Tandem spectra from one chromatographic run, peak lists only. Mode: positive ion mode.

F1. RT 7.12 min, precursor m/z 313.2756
123.120 3
139.114 5
163.127 4
199.880 4
219.230 4
229.162 3
266.255 3
270.293 4
277.084 3
283.174 2
311.230 4
311.283 6
313.274 100

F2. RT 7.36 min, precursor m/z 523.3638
89.063 5
176.976 6
177.113 4
232.126 5
243.215 3
247.034 4
269.250 4
283.263 31
297.290 5
329.293 4
334.190 4
338.715 5
348.190 4
354.211 5
379.296 5
393.298 4
406.209 3
415.229 6
425.185 4
459.307 7
498.954 6
507.489 5
507.526 3
508.518 4
521.354 5
523.362 100

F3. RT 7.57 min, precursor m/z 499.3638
181.120 2
226.961 1
235.039 1
241.146 1
243.119 3
246.101 1
255.236 1
259.098 2
280.069 2
284.183 1
355.256 1
373.273 1
441.218 2
457.203 1
483.240 1
483.341 1
491.672 1
497.276 17
497.351 7
499.361 100

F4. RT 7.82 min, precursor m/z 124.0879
84.083 5
124.088 100

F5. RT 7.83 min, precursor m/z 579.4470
117.093 4
133.082 5
145.086 4
171.096 4
189.114 6
193.102 5
253.037 4
279.133 3
297.280 15
311.244 4
311.295 100
312.299 35
312.863 3
323.286 4
341.332 5
374.337 5
381.306 9
420.061 3
423.386 4
429.371 5
435.218 4
464.244 3
473.392 6
492.383 4
505.960 4
513.472 4
518.978 4
520.389 4
545.343 3
569.285 4
576.384 4
577.384 4
579.447 23

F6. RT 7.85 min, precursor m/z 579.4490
89.064 6
101.066 3
117.085 4
135.983 3
161.094 4
223.164 3
251.150 3
266.182 4
274.859 3
277.249 4
281.028 3
281.144 4
283.265 6
297.273 4
311.295 100
312.294 25
319.893 5
330.199 4
337.255 4
362.303 4
374.348 3
380.170 4
383.350 3
415.257 4
429.359 4
442.247 6
469.381 3
473.386 4
508.284 3
523.279 3
530.292 4
561.406 3
570.788 4
576.398 6
576.991 3
579.452 13

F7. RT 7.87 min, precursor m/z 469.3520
122.103 7
162.901 4
180.960 6
189.095 2
205.196 3
230.204 5
233.108 7
260.110 7
263.076 7
287.207 4
311.295 4
312.313 6
336.135 7
388.788 2
397.806 3
407.321 4
418.317 1
420.788 3
422.284 4
425.176 1
467.310 4
467.350 4
469.350 100

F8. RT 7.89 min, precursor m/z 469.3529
151.109 16
228.990 6
258.227 9
317.070 7
357.237 9
427.831 10
429.725 2
449.336 8
450.226 5
452.342 5
467.321 11
469.351 100

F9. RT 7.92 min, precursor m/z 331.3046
83.086 29
131.092 28
147.081 15
149.100 25
162.905 17
168.073 44
236.879 24
242.202 17
287.192 25
311.307 4
312.293 23
312.824 16
313.299 67
331.302 100

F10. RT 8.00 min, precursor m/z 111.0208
100.014 100
106.015 58

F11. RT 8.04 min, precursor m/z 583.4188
82.946 10
182.880 6
198.116 4
283.266 9
285.278 11
300.197 10
323.297 9
337.313 19
378.751 14
379.249 8
399.295 9
400.260 7
422.815 7
427.271 14
500.702 2
501.165 12
502.341 5
502.787 7
525.648 9
537.301 15
540.701 8
546.969 10
564.397 9
565.428 17
568.680 9
583.420 100

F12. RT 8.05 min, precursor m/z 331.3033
113.025 26
118.080 26
167.182 15
262.923 39
263.233 21
308.904 20
313.289 13
315.883 7
327.792 11
329.194 20
329.223 21
331.306 100

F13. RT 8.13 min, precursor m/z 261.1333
177.066 9
184.102 12
243.926 13
261.132 100

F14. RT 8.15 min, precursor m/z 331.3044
93.035 18
113.064 11
162.930 13
185.208 5
227.180 16
246.868 17
257.155 14
311.881 16
313.299 23
314.310 9
331.303 100

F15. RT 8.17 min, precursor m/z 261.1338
139.089 13
173.001 16
237.888 6
251.914 14
261.131 100

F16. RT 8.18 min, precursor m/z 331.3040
109.048 16
111.061 18
117.077 13
162.907 15
169.140 11
176.129 16
180.917 13
284.812 12
313.190 15
313.291 19
315.285 15
329.102 13
329.190 9
331.303 100

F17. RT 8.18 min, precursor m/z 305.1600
212.882 12
220.931 12
245.095 19
252.039 15
262.891 11
281.914 16
286.150 10
286.284 22
303.301 14
305.158 100

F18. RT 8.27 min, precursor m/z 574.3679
117.957 9
133.085 12
146.941 7
199.170 37
200.170 8
227.201 46
228.206 19
245.155 10
283.171 8
298.910 6
405.306 7
502.426 6
526.781 11
528.503 13
537.413 7
549.526 10
557.410 9
558.487 6
571.406 23
571.447 7
571.884 5
572.383 9
572.569 10
572.661 9
574.369 100

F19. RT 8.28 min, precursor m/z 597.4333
166.089 3
226.949 2
232.217 2
243.138 2
247.157 2
284.170 2
284.819 3
289.323 2
301.172 2
310.279 3
311.291 11
321.066 2
327.261 3
338.185 3
351.319 2
371.874 2
401.134 3
401.312 2
421.241 2
422.778 4
430.387 2
488.399 1
513.379 2
514.796 3
522.767 2
554.719 1
577.455 3
579.438 1
580.339 2
591.052 3
594.493 2
594.924 3
595.378 3
595.459 2
597.437 100

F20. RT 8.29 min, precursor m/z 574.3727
95.009 27
125.132 35
143.076 34
175.096 27
177.111 27
212.015 24
227.203 56
253.144 22
275.167 32
277.188 29
309.224 22
315.118 22
331.253 7
337.308 20
353.278 22
355.253 12
362.310 19
396.092 17
436.704 9
437.345 21
476.295 20
497.383 9
537.985 18
540.502 32
559.232 28
564.380 19
571.406 34
571.466 22
572.417 70
574.365 100

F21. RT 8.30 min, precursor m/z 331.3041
95.015 3
99.061 9
162.905 16
164.908 7
203.190 8
265.889 22
276.206 3
284.811 10
313.279 20
329.130 8
329.191 18
329.231 6
331.301 100

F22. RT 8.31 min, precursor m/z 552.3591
95.014 10
107.970 6
115.959 11
162.908 19
164.158 8
183.177 9
188.230 10
199.173 15
209.156 7
221.156 6
227.223 8
245.137 7
247.984 15
283.282 9
287.895 8
288.227 7
311.288 12
339.268 11
424.736 8
426.765 6
431.270 9
450.673 8
460.836 9
475.891 7
485.000 9
525.506 9
525.770 6
528.000 15
528.142 8
528.513 11
537.504 13
545.945 9
549.349 8
550.438 7
550.627 9
552.352 100

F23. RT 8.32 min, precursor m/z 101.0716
101.069 100

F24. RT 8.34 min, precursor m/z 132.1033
86.095 40
87.098 34
98.958 43
115.964 27
116.971 39
124.965 56
132.105 100

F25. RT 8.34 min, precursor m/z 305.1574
107.068 11
132.999 10
233.919 8
262.904 10
286.799 8
303.148 10
305.159 100

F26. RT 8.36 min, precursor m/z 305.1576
107.965 11
235.903 10
240.871 9
248.914 11
249.058 7
263.891 5
264.891 8
286.818 9
303.290 8
305.156 100

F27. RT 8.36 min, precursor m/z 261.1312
117.969 7
223.911 11
236.892 12
237.896 18
259.316 5
261.133 100

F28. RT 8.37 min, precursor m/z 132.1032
86.096 67
87.097 9
98.965 34
100.013 45
111.021 27
114.030 37
114.958 24
115.964 45
118.970 33
120.026 17
121.028 60
132.100 100

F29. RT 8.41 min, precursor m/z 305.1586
163.902 12
189.133 11
262.891 6
281.858 8
281.895 8
305.160 100

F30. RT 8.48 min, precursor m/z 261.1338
151.118 13
183.035 11
242.167 14
244.888 12
253.973 12
261.132 100

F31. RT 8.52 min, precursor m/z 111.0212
100.513 100

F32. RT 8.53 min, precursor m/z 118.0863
98.959 10
118.088 100

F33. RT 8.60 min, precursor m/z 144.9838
103.955 25
121.966 100
144.985 84

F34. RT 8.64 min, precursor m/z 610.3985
140.070 4
183.093 3
192.085 3
199.168 3
225.172 4
227.202 71
228.204 11
229.205 3
262.144 4
275.903 3
303.137 6
317.087 4
321.244 3
359.295 4
371.093 4
437.219 3
529.401 5
530.402 5
542.650 5
594.474 3
607.540 3
607.919 11
608.421 7
608.526 6
610.398 100

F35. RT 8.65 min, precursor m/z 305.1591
178.877 16
242.881 9
257.911 8
261.118 8
264.899 6
269.891 1
281.907 11
286.278 8
305.157 100

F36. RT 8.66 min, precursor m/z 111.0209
95.073 100

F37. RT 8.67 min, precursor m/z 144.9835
118.065 14
121.967 100
122.021 18
144.980 77

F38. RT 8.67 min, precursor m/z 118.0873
117.927 10
118.087 100
118.118 18
118.209 12

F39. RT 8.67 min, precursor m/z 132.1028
86.095 60
111.017 70
116.970 92
117.959 60
120.024 68
124.964 64
132.105 100

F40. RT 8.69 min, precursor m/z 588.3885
151.146 6
212.983 8
227.201 43
228.211 7
281.251 7
312.303 12
356.252 9
373.332 7
437.224 7
469.336 8
482.681 8
486.358 8
525.407 6
530.371 7
532.702 10
542.907 6
572.372 10
582.898 10
585.153 10
585.450 15
585.899 17
586.431 9
586.515 8
588.384 100

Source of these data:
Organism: Homo sapiens
Acquired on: maXis
Sample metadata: clinical group: healthy; material: facial skin swab; method: C18 reverse phase, ESI positive, maXis; extract: ethanol-water 1:1
Project: Shiseido skin samples
Tags: skin, beauty products
MassIVE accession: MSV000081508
